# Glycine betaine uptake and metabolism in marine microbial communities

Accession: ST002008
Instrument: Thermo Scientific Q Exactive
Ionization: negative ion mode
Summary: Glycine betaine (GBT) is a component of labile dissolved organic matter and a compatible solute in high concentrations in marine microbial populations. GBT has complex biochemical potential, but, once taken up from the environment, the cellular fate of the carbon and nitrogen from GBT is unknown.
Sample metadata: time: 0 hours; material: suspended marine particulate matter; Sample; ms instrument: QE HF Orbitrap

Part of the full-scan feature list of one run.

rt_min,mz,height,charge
7.49,263.740,2.6e5,-
7.51,82.029,3.4e5,-
7.51,114.019,1.7e5,-
7.51,65.997,1.6e5,-
7.51,107.024,1.4e5,-
7.51,97.040,1.2e5,-
7.51,72.008,1.2e5,-
7.52,110.035,1.5e5,-
7.52,301.674,1.3e5,-
7.52,300.683,8.2e4,-
7.54,179.844,3.3e5,-
7.54,237.909,1.4e5,-
7.54,362.651,1.1e5,-
7.55,162.840,2.8e5,-
7.55,265.738,2.3e5,-
7.55,61.027,2.3e5,-
7.55,111.055,1.7e5,-
7.55,304.680,1.4e5,-
7.57,114.935,5.0e5,-
7.57,235.911,3.1e5,-
7.57,63.999,1.5e5,-
7.57,296.689,1.4e5,-
7.57,219.898,1.3e5,-
7.59,61.004,3.1e5,-
7.59,60.979,2.9e5,-
7.59,390.822,2.1e5,-
7.60,227.975,2.2e5,-
7.60,176.849,1.7e5,-
7.60,233.913,1.5e5,-
7.62,61.998,2.1e5,-
7.62,61.009,1.7e5,-
7.62,302.682,1.5e5,-
7.62,286.732,1.2e5,-
7.63,224.763,2.9e5,-
7.63,261.741,1.6e5,-
7.63,141.000,1.1e5,-
7.65,221.896,3.0e5,-
7.66,160.842,5.4e5,-
7.66,222.765,3.9e5,-
7.66,392.820,3.3e5,-
7.66,167.851,2.8e5,-
7.66,220.767,2.3e5,-
7.66,210.059,2.0e5,-
7.68,299.685,3.8e5,-
7.68,223.893,1.3e5,-
7.68,96.008,9.1e4,-
7.70,260.741,6.1e5,-
7.70,60.974,1.5e5,-
7.70,394.818,1.4e5,-
7.71,80.922,3.0e5,-
7.71,61.005,1.6e5,-
7.71,298.686,1.3e5,-
7.73,88.003,9.8e4,-
7.74,370.647,1.7e5,-
7.74,365.650,1.3e5,-
7.74,362.650,1.2e5,-
7.76,158.844,2.9e5,-
7.76,139.016,1.4e5,-
7.77,63.999,1.7e5,-
7.77,218.896,1.6e5,-
7.77,283.130,1.3e5,-
7.79,92.024,6.3e5,-
7.79,68.013,5.9e5,-
7.79,81.045,4.2e5,-
7.79,136.051,4.1e5,-
7.79,150.066,3.7e5,-
7.79,124.051,3.7e5,-
7.79,111.055,3.5e5,-
7.79,107.043,3.5e5,-
7.79,186.078,2.9e5,-
7.79,181.842,2.8e5,-
7.79,95.024,2.7e5,-
7.79,118.040,2.7e5,-
7.79,366.648,2.5e5,-
7.79,138.066,2.4e5,-
7.79,98.024,2.3e5,-
7.79,175.062,2.1e5,-
7.79,114.019,1.9e5,-
7.82,159.067,3.3e5,-
7.82,110.035,2.6e5,-
7.82,364.649,2.2e5,-
7.82,284.733,1.4e5,-
7.82,306.678,1.4e5,-
7.82,286.731,1.3e5,-
7.83,60.870,6.2e5,-
7.83,61.017,4.3e5,-
7.83,94.913,3.8e5,-
7.83,189.077,1.3e5,-
7.85,148.051,4.8e5,-
7.85,120.056,4.6e5,-
7.85,169.849,4.4e5,-
7.85,131.035,4.4e5,-
7.85,105.045,4.0e5,-
7.85,134.035,3.8e5,-
7.85,171.067,3.6e5,-
7.85,96.911,3.5e5,-
7.85,65.997,3.3e5,-
7.85,133.051,3.1e5,-
7.85,99.019,3.0e5,-
7.85,340.847,1.8e5,-
7.85,171.847,1.5e5,-
7.85,362.651,1.3e5,-
7.85,296.688,1.1e5,-
7.86,368.648,2.2e5,-
7.86,367.648,1.7e5,-
7.88,92.049,1.5e5,-
7.91,115.039,9.9e4,-
7.94,131.035,2.6e5,-
7.94,112.998,1.5e5,-
7.94,88.003,1.2e5,-
7.95,214.081,1.5e5,-
7.97,358.874,1.9e5,-
7.97,356.876,1.3e5,-
7.98,116.071,1.5e5,-
7.98,159.067,1.4e5,-
7.98,122.084,1.2e5,-
8.00,178.071,2.4e5,-
8.00,157.012,1.1e5,-
8.00,137.940,9.5e4,-
8.02,304.680,1.6e5,-
8.02,129.091,1.4e5,-
8.02,184.085,1.3e5,-
8.03,115.075,3.6e5,-
8.03,339.904,3.1e5,-
8.05,138.019,1.4e5,-
8.06,101.023,9.8e4,-
8.09,61.027,3.2e5,-
8.09,115.039,1.3e5,-
8.11,61.027,3.2e5,-
8.11,303.887,1.3e5,-
8.12,87.008,1.4e5,-
8.14,94.913,1.5e5,-
8.15,65.013,5.0e5,-
8.15,92.024,4.7e5,-
8.15,131.035,3.7e5,-
8.15,171.067,3.0e5,-
8.15,133.051,2.3e5,-
8.15,163.062,2.0e5,-
8.15,124.051,1.8e5,-
8.15,81.045,1.6e5,-
8.15,99.019,1.4e5,-
8.17,131.083,1.7e5,-
8.19,165.019,2.6e5,-
8.22,60.967,6.7e5,-
8.22,199.170,1.4e5,-
8.23,164.035,1.7e5,-
8.23,89.023,1.1e5,-
8.25,60.980,3.8e5,-
8.25,227.972,2.2e5,-
8.26,90.970,3.7e5,-
8.26,61.006,2.0e5,-
8.30,74.993,5.3e5,-
8.30,61.036,3.8e5,-
8.30,151.062,1.4e5,-
8.31,116.927,6.5e5,-
8.31,63.999,1.7e5,-
8.31,140.965,1.2e5,-
8.33,227.968,2.0e5,-
8.34,163.896,1.6e5,-
8.34,92.049,1.5e5,-
8.36,257.734,2.8e5,-
8.36,61.027,2.7e5,-
8.36,180.957,1.2e5,-
8.37,259.732,2.8e5,-
8.39,165.894,1.8e5,-
8.40,123.901,3.7e5,-
8.40,213.784,3.3e5,-
8.40,346.872,2.2e5,-
8.40,211.786,1.8e5,-
8.40,210.059,1.6e5,-
8.40,178.815,1.5e5,-
8.40,348.870,1.4e5,-
8.40,114.019,1.3e5,-
8.42,215.781,2.7e5,-
8.42,125.899,1.3e5,-
8.44,138.874,3.2e5,-
8.45,61.017,6.8e5,-
8.45,60.974,1.8e5,-
8.47,60.979,4.8e5,-
8.47,145.051,4.7e5,-
8.47,61.005,4.4e5,-
8.47,68.013,3.3e5,-
8.47,65.013,3.2e5,-
8.47,60.957,3.1e5,-
8.47,123.055,2.7e5,-
8.47,82.029,2.6e5,-
8.47,81.045,2.3e5,-
8.47,159.067,2.1e5,-
8.47,111.055,2.0e5,-
8.47,124.051,1.4e5,-
8.48,167.836,6.2e5,-
8.48,61.017,3.7e5,-
8.48,136.877,3.6e5,-
8.48,157.051,3.1e5,-
8.48,171.067,2.7e5,-
8.48,150.066,2.3e5,-
8.48,163.062,2.2e5,-
8.48,107.024,1.9e5,-
8.48,140.872,1.7e5,-
8.48,99.019,1.5e5,-
8.48,129.091,1.4e5,-
8.48,189.077,1.3e5,-
8.48,175.062,1.2e5,-
8.50,121.051,3.7e5,-
8.50,131.035,3.2e5,-
8.50,130.040,3.2e5,-
8.50,61.036,2.6e5,-
8.50,133.051,2.6e5,-
8.50,132.899,2.1e5,-
8.50,144.056,1.8e5,-
8.50,122.035,1.8e5,-
8.50,162.067,1.6e5,-
8.50,173.082,1.4e5,-
8.50,139.016,1.2e5,-
8.50,95.979,1.2e5,-
8.52,173.828,1.3e5,-
8.52,110.035,9.3e4,-
8.53,118.040,3.4e5,-
8.53,186.078,2.0e5,-
8.53,198.078,1.8e5,-
8.53,177.077,1.3e5,-
8.53,152.995,1.1e5,-
8.53,80.011,1.1e5,-
8.55,182.930,2.8e5,-
8.56,184.927,2.0e5,-
8.58,174.839,1.6e5,-
8.58,92.049,1.1e5,-
8.58,103.998,9.4e4,-
8.61,256.236,1.2e5,-
8.61,214.081,1.0e5,-
8.61,115.039,9.2e4,-
8.63,81.045,1.6e5,-
8.63,178.858,1.5e5,-
8.63,72.008,1.3e5,-
8.63,137.891,1.3e5,-
8.64,171.831,4.0e5,-
8.64,227.972,1.6e5,-
8.64,111.055,1.3e5,-
8.64,170.833,1.3e5,-
8.66,208.934,3.0e5,-
8.66,174.860,1.7e5,-
8.67,74.961,1.5e5,-
8.67,188.092,1.1e5,-
8.67,101.023,9.9e4,-
8.69,135.894,3.8e5,-
8.69,151.025,2.2e5,-
8.69,152.883,1.9e5,-
8.69,306.931,1.5e5,-
8.69,177.859,1.5e5,-
8.69,95.024,1.4e5,-
8.69,381.966,1.2e5,-
8.71,61.027,2.8e5,-
8.71,60.957,2.2e5,-
8.71,162.842,1.8e5,-
8.71,61.037,1.2e5,-
8.71,344.892,7.3e4,-
8.72,180.859,2.2e5,-
8.72,156.911,1.8e5,-
8.72,210.931,1.8e5,-
8.72,164.839,1.7e5,-
8.72,208.061,1.4e5,-
8.72,182.861,1.1e5,-
8.72,262.784,1.1e5,-
8.72,100.039,7.8e4,-
8.74,136.862,3.1e5,-
8.74,378.967,1.5e5,-
8.74,342.895,1.3e5,-
8.74,304.934,1.1e5,-
8.74,94.956,7.1e4,-
8.75,60.967,6.7e5,-
8.75,189.016,4.0e5,-
8.75,150.041,2.1e5,-
8.75,284.936,1.4e5,-
8.75,124.051,1.1e5,-
8.75,282.939,1.0e5,-
8.75,346.891,9.0e4,-
8.75,141.001,8.0e4,-
8.77,150.886,1.4e5,-
8.78,112.984,1.3e5,-
8.78,117.018,9.5e4,-
8.80,134.864,5.7e5,-
8.82,268.801,1.2e5,-
8.83,212.948,1.6e5,-
8.83,136.012,1.3e5,-
8.83,210.842,6.9e4,-
8.85,176.858,1.3e5,-
8.85,72.008,1.1e5,-
8.85,270.798,9.5e4,-
8.85,74.024,9.4e4,-
8.85,179.860,9.1e4,-
8.85,204.825,8.9e4,-
8.85,346.134,8.1e4,-
8.86,110.035,1.4e5,-
8.86,72.992,1.1e5,-
8.88,96.921,2.7e5,-
8.88,136.880,6.3e4,-
8.89,345.131,4.2e5,-
8.89,156.042,1.1e5,-
8.89,246.807,7.5e4,-
8.89,214.945,7.5e4,-
8.91,163.062,2.1e5,-
8.91,76.969,8.8e4,-
8.94,145.051,5.8e5,-
8.94,131.035,4.2e5,-
8.94,159.067,2.1e5,-
8.94,186.078,2.0e5,-
8.94,122.035,1.9e5,-
8.94,136.051,1.9e5,-
8.94,105.045,1.9e5,-
8.94,107.024,1.7e5,-
8.94,124.051,1.6e5,-
8.94,189.077,1.3e5,-
8.94,125.035,1.0e5,-
8.94,117.018,1.0e5,-
8.94,187.062,9.1e4,-
8.99,89.023,9.3e4,-
8.99,108.936,7.6e4,-
9.00,214.081,8.7e4,-
9.00,157.012,6.0e4,-
9.02,157.051,4.1e5,-
9.02,130.040,3.5e5,-
9.02,131.035,3.2e5,-
9.02,147.067,1.9e5,-
9.02,60.957,1.4e5,-
9.02,175.062,1.3e5,-
9.02,198.078,1.2e5,-
9.02,96.008,6.8e4,-
9.02,201.113,6.8e4,-
9.03,101.023,6.5e4,-
9.05,146.866,4.3e5,-
9.05,246.057,2.7e5,-
9.05,74.961,1.1e5,-
9.05,115.039,8.7e4,-
9.06,227.971,8.1e4,-
9.06,92.049,6.6e4,-
9.06,199.170,6.2e4,-
9.06,311.169,5.6e4,-
9.09,196.064,9.0e4,-
9.09,137.035,8.1e4,-
9.09,102.055,6.2e4,-
9.11,61.002,4.4e5,-
9.11,144.869,4.2e5,-
9.11,60.870,3.7e5,-
9.13,61.027,1.6e5,-
9.13,87.019,7.6e4,-
9.13,110.933,4.8e4,-
9.17,125.035,8.3e4,-
9.19,137.891,8.3e4,-
9.19,137.940,7.9e4,-
9.19,96.008,5.5e4,-
9.20,60.983,5.4e5,-
9.20,131.035,3.3e5,-
9.20,147.067,1.3e5,-
9.20,177.077,7.3e4,-
9.22,96.976,1.3e5,-
9.23,61.005,8.7e4,-
9.23,144.969,5.3e4,-
9.25,61.001,6.3e5,-
9.25,146.866,3.9e5,-
9.25,172.062,9.3e4,-
9.25,100.039,4.3e4,-
9.26,60.870,3.1e5,-
9.26,116.024,6.8e4,-
9.28,60.983,5.4e5,-
9.28,256.236,7.1e4,-
9.28,124.121,6.6e4,-
9.28,92.049,6.0e4,-
9.30,115.003,1.6e5,-
9.30,248.053,1.3e5,-
9.30,173.082,9.9e4,-
9.31,152.995,3.7e5,-
9.33,227.970,9.0e4,-
9.33,117.018,5.2e4,-
9.33,156.911,4.5e4,-
9.34,71.013,6.1e4,-
9.34,346.872,4.6e4,-
9.36,152.001,1.0e5,-
9.36,189.078,7.9e4,-
9.36,288.877,5.7e4,-
9.36,128.034,5.2e4,-
9.37,130.040,2.9e5,-
9.37,112.998,2.5e5,-
9.37,120.056,2.4e5,-
9.37,118.040,2.3e5,-
9.37,61.017,1.6e5,-
9.37,173.046,7.1e4,-
9.37,133.059,5.7e4,-
9.37,133.040,5.5e4,-
9.39,61.037,6.9e4,-
9.42,256.236,4.9e4,-
9.42,224.039,4.4e4,-
9.43,412.149,5.6e4,-
9.47,60.870,2.8e5,-
9.47,164.035,4.7e4,-
9.48,355.985,4.1e4,-
9.50,171.066,2.1e5,-
9.50,101.023,6.8e4,-
9.50,160.051,3.5e4,-
9.51,100.970,5.8e4,-
9.54,284.268,4.6e4,-
